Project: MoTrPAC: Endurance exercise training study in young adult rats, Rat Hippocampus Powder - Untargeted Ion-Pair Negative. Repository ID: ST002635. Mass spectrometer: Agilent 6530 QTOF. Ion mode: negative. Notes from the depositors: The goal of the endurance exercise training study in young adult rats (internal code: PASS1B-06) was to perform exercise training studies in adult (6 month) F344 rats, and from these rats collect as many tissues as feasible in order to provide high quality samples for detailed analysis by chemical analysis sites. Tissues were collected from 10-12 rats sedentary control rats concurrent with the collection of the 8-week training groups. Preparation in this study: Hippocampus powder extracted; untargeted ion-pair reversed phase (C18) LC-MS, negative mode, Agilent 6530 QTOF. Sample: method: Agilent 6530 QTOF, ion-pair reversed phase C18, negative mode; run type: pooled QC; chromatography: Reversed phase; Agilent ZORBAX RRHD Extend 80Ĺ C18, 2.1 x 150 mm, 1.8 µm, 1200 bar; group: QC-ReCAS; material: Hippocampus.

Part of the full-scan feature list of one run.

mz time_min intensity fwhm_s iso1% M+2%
528.904 0.17 1.4e3 12 - -
636.958 0.17 8.8e2 8 - -
626.878 0.18 1.3e3 23 - -
550.884 0.20 1.2e3 5 - -
676.929 0.22 9.4e2 7 - -
632.883 0.23 1.0e3 13 - -
558.951 0.23 9.9e2 11 - -
517.955 0.23 9.9e2 12 - -
736.903 0.23 9.4e2 7 - -
856.913 0.23 8.7e2 17 - -
778.897 0.23 8.4e2 6 - -
758.942 0.23 8.4e2 11 - -
654.915 0.25 8.4e2 8 - -
518.948 0.27 1.3e3 11 - -
776.914 0.27 1.1e3 43 - -
740.919 0.27 9.4e2 10 - -
550.892 0.28 9.6e2 9 - -
640.942 0.28 9.5e2 10 - -
672.948 0.32 8.6e2 12 - -
119.035 0.32 8.5e2 10 - -
698.928 0.33 1.2e3 11 - -
155.072 0.33 8.4e2 5 - -
310.202 0.35 3.0e3 8 - -
618.922 0.35 1.3e3 28 - -
632.889 0.35 1.2e3 45 - -
448.913 0.35 9.5e2 11 - -
642.949 0.35 8.9e2 9 - -
472.965 0.37 1.5e3 7 - -
648.926 0.37 1.0e3 10 - -
650.920 0.38 1.3e3 5 - -
352.948 0.38 1.3e3 7 - -
236.971 0.38 9.6e2 41 - -
550.887 0.40 1.7e3 17 - -
616.925 0.40 1.7e3 15 - -
596.961 0.42 1.4e3 5 - -
732.937 0.42 9.6e2 11 - -
772.912 0.42 8.8e2 36 - -
478.984 0.43 1.2e3 24 - -
451.028 0.43 9.4e2 6 - -
690.909 0.43 8.4e2 12 - -
452.917 0.45 9.0e2 9 - -
674.944 0.48 1.3e3 31 - -
578.925 0.48 1.0e3 28 - -
678.952 0.48 1.0e3 9 - -
316.979 0.48 9.3e2 37 - -
334.977 0.48 9.0e2 27 - -
740.907 0.48 8.6e2 7 - -
482.981 0.50 1.0e3 8 - -
710.885 0.50 9.7e2 26 - -
656.950 0.52 1.3e3 15 - -
596.953 0.52 1.1e3 6 - -
392.968 0.52 9.7e2 4 - -
722.955 0.52 8.3e2 4 - -
650.920 0.53 1.0e3 7 - -
696.922 0.53 9.4e2 29 - -
612.908 0.55 1.1e3 17 - -
816.912 0.55 1.0e3 6 - -
536.913 0.55 9.8e2 29 - -
594.934 0.57 8.7e2 20 - -
636.888 0.57 8.6e2 21 - -
638.967 0.58 1.4e3 38 - -
482.977 0.58 9.7e2 4 - -
392.964 0.60 1.3e3 7 - -
698.941 0.62 1.2e3 9 - -
450.919 0.62 1.1e3 22 - -
656.940 0.62 9.5e2 9 - -
632.954 0.63 9.7e2 14 - -
774.914 0.63 9.5e2 8 - -
528.903 0.63 8.9e2 7 - -
400.977 0.65 1.0e3 6 - -
600.947 0.65 9.9e2 9 - -
678.958 0.65 8.3e2 19 - -
518.947 0.67 1.4e3 10 - -
558.952 0.67 1.0e3 7 - -
596.954 0.68 1.1e3 9 - -
554.886 0.68 1.1e3 10 - -
520.965 0.68 9.3e2 5 - -
612.901 0.68 8.9e2 23 - -
468.884 0.70 8.8e2 16 - -
482.985 0.72 1.1e3 14 - -
442.965 0.72 8.4e2 5 - -
1038.932 0.77 1.0e3 23 - -
610.908 0.77 1.0e3 18 - -
450.919 0.77 9.3e2 15 - -
732.931 0.78 8.4e2 16 - -
600.954 0.82 1.1e3 9 - -
630.876 0.83 8.6e2 14 - -
552.881 0.87 8.5e2 17 - -
532.919 0.88 1.2e3 5 - -
517.959 0.88 8.7e2 11 - -
1037.930 0.90 2.2e3 17 - -
611.143 0.92 1.4e3 18 - -
558.960 0.92 1.3e3 16 - -
694.911 0.92 9.7e2 12 - -
99.926 0.92 8.8e2 7 - -
576.931 0.93 1.0e3 6 - -
618.920 0.95 9.2e2 11 - -
594.927 0.95 8.8e2 8 - -
158.939 0.97 2.3e3 5 - -
492.949 0.97 8.3e2 6 - -
